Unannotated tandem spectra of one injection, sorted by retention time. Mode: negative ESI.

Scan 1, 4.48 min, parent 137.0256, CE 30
92.0261 710
93.0419 999

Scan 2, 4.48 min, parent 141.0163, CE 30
58.8324 12
59.0140 999
59.8963 10

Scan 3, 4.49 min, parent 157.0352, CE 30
59.0139 999

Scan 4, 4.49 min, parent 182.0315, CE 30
42.0007 999
69.0068 463
69.0145 164
96.0210 64

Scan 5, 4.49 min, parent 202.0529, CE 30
59.0142 999
60.0176 73
158.0343 15

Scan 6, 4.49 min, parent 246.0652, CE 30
40.0197 705
41.9993 361
59.0144 642
98.9740 831
98.9782 831
130.0892 953
142.9704 999

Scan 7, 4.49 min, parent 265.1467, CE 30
96.9605 999
265.1462 938

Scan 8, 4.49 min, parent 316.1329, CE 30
59.0152 999
61.9875 131
107.0629 229
197.0352 78
256.2424 89

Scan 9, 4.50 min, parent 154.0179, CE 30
79.9631 999

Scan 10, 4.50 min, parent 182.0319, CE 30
42.0000 999
69.0077 170
139.0287 51

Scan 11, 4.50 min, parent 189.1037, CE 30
59.0143 999

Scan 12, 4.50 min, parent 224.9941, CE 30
59.0130 999

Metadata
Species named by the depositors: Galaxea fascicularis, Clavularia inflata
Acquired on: ABI Sciex 6600 TripleTOF
Study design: Two symbiotic corals, the stony coral Galaxea fascicularis and the soft coral Clavularia inflata, were exposed to acute heat stress (33 °C for 72 h) or kept at 27 °C. Whole holobiont metabolomes were compared to identify lineage-specific thermal responses.
Sample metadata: material: whole coral holobiont; time: 72 h; method: HILIC, negative mode; treatment: control (27 °C); chromatography: HILIC; ACQUITY UPLC BEH Amide (100 x 2.1mm,1.7um)
Study: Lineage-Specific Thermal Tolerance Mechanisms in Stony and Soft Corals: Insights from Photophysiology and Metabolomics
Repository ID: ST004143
